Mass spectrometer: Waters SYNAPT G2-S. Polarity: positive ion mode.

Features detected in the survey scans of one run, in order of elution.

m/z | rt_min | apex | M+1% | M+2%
208.1697 | 7.86 | 4.9e3 | 17 | -
332.9559 | 7.86 | 4.1e3 | - | -
203.9314 | 7.86 | 2.3e3 | - | -
158.1180 | 7.86 | 1.8e3 | - | -
113.0002 | 7.86 | 1.5e3 | - | -
303.2302 | 7.86 | 8.9e2 | - | -
541.2635 | 7.86 | 7.9e2 | - | -
177.1130 | 7.86 | 5.1e2 | - | -
163.9685 | 7.92 | 5.8e3 | - | -
178.1438 | 7.92 | 2.4e3 | - | -
797.0527 | 7.92 | 2.4e3 | - | -
212.1036 | 7.92 | 2.3e3 | - | -
361.3650 | 7.92 | 1.8e3 | - | -
180.1023 | 7.92 | 1.4e3 | - | -
290.2060 | 7.92 | 8.1e2 | - | -
497.2293 | 7.92 | 7.5e2 | - | -
124.0874 | 7.92 | 4.2e2 | - | -
342.2380 | 7.98 | 1.6e3 | - | -
400.0172 | 7.98 | 1.2e3 | - | -
778.0687 | 7.98 | 1.1e3 | - | -
782.5667 | 7.98 | 9.7e2 | - | -
770.0682 | 8.06 | 7.3e3 | - | -
415.9996 | 8.06 | 7.0e3 | - | -
707.5628 | 8.06 | 5.3e3 | 69 | -
541.0164 | 8.06 | 4.9e3 | - | -
751.5915 | 8.06 | 4.4e3 | - | -
270.0088 | 8.06 | 3.9e3 | - | -
645.0558 | 8.06 | 3.3e3 | - | -
395.0230 | 8.06 | 3.3e3 | - | -
833.0791 | 8.06 | 2.7e3 | 155 | -
665.0324 | 8.06 | 2.5e3 | - | -
824.5880 | 8.06 | 2.2e3 | - | -
253.0330 | 8.06 | 2.0e3 | - | -
378.0474 | 8.06 | 1.7e3 | - | -
110.0073 | 8.06 | 1.6e3 | - | -
289.9884 | 8.06 | 1.5e3 | - | -
108.9956 | 8.06 | 1.1e3 | - | -
145.1338 | 8.06 | 1.1e3 | - | -
790.5459 | 8.06 | 9.8e2 | - | -
275.0133 | 8.06 | 8.4e2 | - | -
418.0011 | 8.06 | 7.5e2 | - | -
122.0716 | 8.12 | 4.3e3 | - | -
144.0480 | 8.12 | 4.2e3 | - | -
265.1108 | 8.12 | 1.8e3 | - | -
417.9911 | 8.12 | 8.2e2 | - | -
203.0526 | 8.20 | 6.9e3 | - | -
364.9028 | 8.20 | 6.1e3 | - | -
233.0631 | 8.20 | 3.7e3 | - | -
281.0493 | 8.20 | 3.3e3 | - | -
344.0309 | 8.20 | 3.0e3 | - | -
310.9645 | 8.20 | 2.8e3 | - | -
203.9313 | 8.20 | 2.8e3 | - | -
247.0513 | 8.20 | 2.3e3 | - | -
469.0460 | 8.20 | 1.8e3 | - | -
560.9959 | 8.20 | 1.6e3 | - | -
707.9947 | 8.20 | 1.5e3 | - | -
395.1666 | 8.20 | 1.1e3 | - | -
543.1302 | 8.20 | 9.6e2 | - | -
385.2806 | 8.20 | 9.1e2 | - | -
164.1281 | 8.20 | 7.8e2 | - | -
348.9298 | 8.26 | 7.3e3 | - | -
833.0112 | 8.26 | 5.2e3 | - | -
848.9835 | 8.26 | 4.4e3 | - | -
332.9553 | 8.26 | 4.3e3 | - | -
160.0969 | 8.26 | 4.0e3 | - | -
169.9862 | 8.26 | 4.0e3 | - | -
686.0104 | 8.26 | 3.9e3 | 18 | -
134.1180 | 8.26 | 3.6e3 | - | -
435.9792 | 8.26 | 3.5e3 | - | -
826.9987 | 8.26 | 3.4e3 | - | -
473.9359 | 8.26 | 3.4e3 | - | -
451.9534 | 8.26 | 3.1e3 | - | -
265.1548 | 8.26 | 2.7e3 | - | -
201.1602 | 8.26 | 2.3e3 | - | -
255.1448 | 8.26 | 1.8e3 | - | -
817.0391 | 8.26 | 1.8e3 | - | -
723.9658 | 8.26 | 1.7e3 | - | -
835.0061 | 8.26 | 1.7e3 | - | -
294.9995 | 8.26 | 1.5e3 | - | -
420.0135 | 8.26 | 1.4e3 | - | -
375.2229 | 8.34 | 6.7e3 | - | -
322.1872 | 8.34 | 5.8e3 | - | -
205.0682 | 8.34 | 4.7e3 | - | -
845.5105 | 8.34 | 2.5e3 | - | -
421.1834 | 8.34 | 2.0e3 | - | -
374.2299 | 8.34 | 1.4e3 | - | -
576.9726 | 8.34 | 1.1e3 | - | -
417.0009 | 8.34 | 8.5e2 | - | -
429.0871 | 8.34 | 7.1e2 | - | -
675.0242 | 8.34 | 6.8e2 | - | -
148.0041 | 8.40 | 7.1e3 | - | -
664.0316 | 8.40 | 6.9e3 | - | -
415.0035 | 8.40 | 4.8e3 | - | -
188.1760 | 8.40 | 4.5e3 | - | -
832.5756 | 8.40 | 4.4e3 | - | -
771.0683 | 8.40 | 3.9e3 | - | -
726.5421 | 8.40 | 2.7e3 | - | -
455.2828 | 8.40 | 2.7e3 | - | -
165.9756 | 8.40 | 2.2e3 | - | -
273.0040 | 8.40 | 1.9e3 | - | -
390.0783 | 8.40 | 1.6e3 | - | -
169.1335 | 8.40 | 1.0e3 | - | -
258.2784 | 8.40 | 9.7e2 | - | -
171.1493 | 8.46 | 6.5e3 | - | -
230.1388 | 8.46 | 4.9e3 | - | -
648.0591 | 8.46 | 4.1e3 | - | -
571.8352 | 8.46 | 3.9e3 | 70 | -
444.2442 | 8.46 | 3.9e3 | - | -
123.0548 | 8.46 | 3.2e3 | - | -
745.3904 | 8.46 | 2.9e3 | - | -
310.1285 | 8.46 | 2.4e3 | - | -
143.1183 | 8.46 | 2.3e3 | - | -
290.9889 | 8.46 | 2.2e3 | - | -
843.5691 | 8.46 | 2.0e3 | - | -
146.0274 | 8.46 | 1.8e3 | - | -
803.4040 | 8.46 | 1.8e3 | - | -
132.1023 | 8.46 | 1.5e3 | - | -
496.3376 | 8.55 | 5.5e3 | - | -
454.2638 | 8.55 | 4.7e3 | - | -
130.0502 | 8.55 | 4.4e3 | - | -
505.7745 | 8.55 | 3.7e3 | 66 | -
482.2002 | 8.55 | 3.7e3 | - | -
184.0732 | 8.55 | 3.5e3 | - | -
579.2533 | 8.55 | 3.4e3 | - | -
206.1026 | 8.55 | 2.8e3 | - | -
423.2581 | 8.55 | 2.3e3 | - | -
370.1529 | 8.55 | 2.2e3 | - | -
524.3695 | 8.55 | 1.7e3 | - | -
497.1257 | 8.61 | 7.0e3 | - | -
483.2212 | 8.61 | 5.9e3 | - | -
359.2638 | 8.61 | 5.4e3 | - | -
408.2327 | 8.61 | 4.9e3 | - | -
835.3732 | 8.61 | 4.7e3 | - | -
412.1590 | 8.61 | 3.7e3 | - | -
448.2570 | 8.61 | 3.6e3 | - | -
472.1791 | 8.61 | 2.7e3 | - | -
551.3178 | 8.61 | 2.7e3 | - | -
355.1575 | 8.61 | 2.5e3 | - | -
497.2350 | 8.61 | 2.3e3 | - | -
309.1655 | 8.61 | 2.2e3 | - | -
407.0754 | 8.69 | 7.4e3 | - | -
430.3007 | 8.69 | 7.3e3 | - | -
371.1315 | 8.69 | 6.6e3 | - | -
201.9335 | 8.69 | 6.3e3 | - | -
539.2205 | 8.69 | 5.2e3 | - | -
624.2929 | 8.69 | 5.2e3 | - | -
173.0922 | 8.69 | 3.1e3 | - | -
316.1360 | 8.69 | 3.0e3 | - | -
468.1852 | 8.69 | 2.4e3 | - | -
162.0763 | 8.75 | 4.5e3 | - | -
140.0688 | 8.75 | 3.8e3 | - | -
328.2225 | 8.75 | 2.7e3 | - | -
170.0797 | 8.75 | 2.3e3 | - | -
147.1130 | 8.75 | 2.1e3 | - | -
567.3839 | 8.84 | 5.4e3 | - | -
116.0710 | 8.84 | 4.7e3 | - | -
217.1185 | 8.84 | 4.6e3 | - | -
240.2321 | 8.84 | 4.5e3 | - | -
260.1965 | 8.84 | 3.9e3 | - | -
518.3176 | 8.84 | 3.8e3 | - | -
213.1232 | 8.84 | 3.7e3 | - | -
837.3892 | 8.84 | 3.5e3 | - | -
429.1101 | 8.84 | 3.3e3 | - | -
249.1337 | 8.84 | 2.6e3 | - | -
194.1176 | 8.84 | 2.2e3 | - | -
310.1752 | 8.84 | 2.0e3 | - | -
428.2852 | 8.84 | 2.0e3 | - | -
224.1278 | 8.84 | 1.8e3 | - | -
298.1869 | 8.84 | 1.8e3 | - | -
187.1442 | 8.84 | 1.6e3 | - | -
246.1078 | 8.90 | 3.9e3 | - | -
246.0958 | 8.90 | 2.4e3 | - | -
297.1442 | 8.96 | 5.5e3 | - | -
370.0999 | 8.96 | 5.1e3 | - | -
376.9768 | 8.96 | 4.1e3 | - | -
328.1059 | 8.96 | 2.5e3 | - | -
125.0171 | 8.96 | 2.2e3 | - | -
117.0550 | 9.04 | 7.0e3 | - | -
126.0238 | 9.04 | 6.5e3 | - | -
143.0816 | 9.04 | 5.9e3 | - | -
290.0330 | 9.04 | 5.1e3 | - | -
731.3954 | 9.04 | 4.7e3 | 134 | -
828.2942 | 9.04 | 2.8e3 | - | -
141.0121 | 9.04 | 2.4e3 | - | -
394.0579 | 9.04 | 2.2e3 | - | -
458.4706 | 9.04 | 1.7e3 | - | -
486.5009 | 9.04 | 1.1e3 | - | -
208.1695 | 9.10 | 5.5e3 | - | -
239.1134 | 9.10 | 3.8e3 | - | -
492.2573 | 9.10 | 3.1e3 | - | -
284.3307 | 9.10 | 2.9e3 | - | -
194.1538 | 9.10 | 2.3e3 | - | -
230.2476 | 9.10 | 2.3e3 | - | -
750.4008 | 9.10 | 2.1e3 | 110 | -
169.1339 | 9.10 | 1.8e3 | - | -
226.1801 | 9.10 | 1.8e3 | - | -
663.4533 | 9.10 | 1.6e3 | - | -
246.9336 | 9.19 | 7.4e3 | - | -
355.0692 | 9.19 | 3.1e3 | - | -
283.1211 | 9.19 | 2.2e3 | - | -
